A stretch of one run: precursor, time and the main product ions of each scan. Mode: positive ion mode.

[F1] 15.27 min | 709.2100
691.1462  999
673.1061  210
665.5030  110
500.1850  104
659.5621  102
647.0289  75
621.2015  74
699.8165  69
690.3281  60
663.3420  60
674.2234  57
677.0657  56
656.3696  54
691.9088  51
546.6268  45
672.2593  43
660.9461  39
631.2653  38
573.1427  36
666.1736  31
664.9244  30
680.7109  30
655.1988  29
397.0623  26
587.4301  26
664.1166  26
678.0467  26
431.3961  24
609.5720  24
623.2543  24
540.0459  23
605.5624  21
533.4988  21
216.2242  20

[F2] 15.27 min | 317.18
299.0443  999
243.0717  407
271.0413  196
273.1314  145
281.0316  125
249.1218  120
257.1926  113
289.0684  110
233.0926  72
275.1289  61
229.1309  52
215.2165  51
253.1983  51
231.0481  47
245.1611  36
239.1087  29
260.9880  29
203.0745  26
259.1773  24
241.1221  23
255.1240  23
284.9321  22
287.1124  22
211.1829  21

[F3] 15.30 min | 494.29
431.1974  999
476.0741  518
477.0932  308
362.8964  70
441.2495  66
459.1718  66
458.3151  65
449.0886  58
432.3915  52
366.3246  42
462.2681  39
448.2899  39
430.1038  37
451.1699  32
479.0780  31
450.2401  30
350.9596  29
345.1253  27
484.8154  26
373.2401  25
420.3597  23
466.4599  23
245.2200  22
385.3352  21
390.3010  21

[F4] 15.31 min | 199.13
180.9739  999
157.0770  238
171.0534  234
96.9082  216
135.0357  94
143.0101  94
153.0656  83
163.0617  80
107.0520  71
149.0387  62
81.0219  62
120.9921  61
82.9156  59
125.0166  56
139.0690  55
182.2208  51
184.1681  50
111.0060  50
129.0971  43
114.0878  42
81.9760  40
93.0390  39
68.9768  39
167.1411  38
171.9171  36
84.0165  36
155.0322  35
93.9035  34
98.1214  33
157.9246  32
95.0737  30
99.9310  29
164.2152  28
86.0596  28
73.0414  27
69.9396  25

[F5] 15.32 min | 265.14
247.0954  999
219.0716  195
237.1022  113
229.0679  107
223.1795  106
205.0903  98
221.2019  53
206.9894  53
201.1568  52
248.0786  48
209.1884  43
203.1520  34
187.1893  33
177.0939  32
250.1374  31
191.1074  30
164.9875  29
189.2009  26
163.1233  26
175.0701  22
138.9632  22
195.0754  21

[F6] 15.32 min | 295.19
277.1106  999
249.0532  161
259.0650  154
235.0580  152
263.1108  81
267.1462  76
237.1314  61
251.0271  52
253.1243  45
239.2188  39
217.1669  38
200.9533  33
250.1808  33
220.9029  32
278.1403  29
193.1331  28
213.1255  26
211.0595  24
248.3071  22
231.0522  21

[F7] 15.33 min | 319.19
301.0364  999
273.1019  189
283.1827  158
259.0621  66
255.2008  55
241.1985  48
245.0636  42
291.1105  37
302.1349  31
275.2236  30
287.2942  28
217.0209  28
247.1049  25
237.2091  25
277.1934  24
257.1336  24
229.1057  23
261.1427  21
227.1646  20

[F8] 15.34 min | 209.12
191.0675  999
148.9502  380
163.0020  313
173.0481  137
181.0787  81
166.9495  80
131.0184  67
165.0687  45
158.0868  41
150.9834  39
145.1502  36
153.0581  34
147.1769  30
126.9542  26
192.0869  25
121.0499  20

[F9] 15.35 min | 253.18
235.0134  999
207.0356  129
193.0075  74
203.1843  72
210.9640  72
225.0413  71
217.0148  55
143.1699  48
181.0766  47
189.1026  42
197.0843  41
175.1473  39
195.0039  38
165.1639  35
125.0574  34
236.0952  31
209.1372  30
109.0483  27
221.1343  26
183.1477  24
191.2142  22

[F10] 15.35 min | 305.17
287.0872  999
259.0805  152
207.1494  111
269.1792  110
151.1203  98
245.0867  91
277.1592  90
263.1941  80
231.1766  63
241.1842  51
191.1945  47
260.1263  45
247.0268  43
287.9618  42
249.0632  42
189.0937  40
205.1956  36
227.1559  35
261.1705  34
199.2182  34
203.1943  33
243.0709  32
286.2167  31
217.0969  31
201.0796  28
187.1818  26
251.0921  24
185.1538  24
232.9330  24
221.1729  22
273.0960  22
262.1589  21

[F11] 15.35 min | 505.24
487.1634  999
469.0419  300
459.0790  181
487.8942  103
477.2177  85
377.1378  84
461.3116  67
415.1760  58
451.3410  57
423.0574  54
460.1057  54
441.0935  53
433.2777  50
391.3411  35
445.1921  33
341.2428  30
488.4025  29
387.2832  25
447.2427  23
353.0682  23
442.1693  23
348.6953  22
429.0988  22
443.3627  21

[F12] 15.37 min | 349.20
331.0314  999
313.1282  155
303.0894  132
289.1854  72
304.1324  58
332.0309  48
321.0969  48
285.0409  45
305.2091  39
317.0683  38
295.3240  32
287.1770  23
229.1694  21

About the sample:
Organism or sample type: Ircinia campana
MS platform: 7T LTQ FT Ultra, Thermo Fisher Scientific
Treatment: exhalent seawater
Setting: near-shore hard bottom reef
Material: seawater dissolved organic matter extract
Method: reverse phase LC, positive ESI, FT-ICR
Data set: MetaboLights MTBLS281 - GNPS Sponge exhalent seawater contains a unique chemical profile of dissolved organic matter
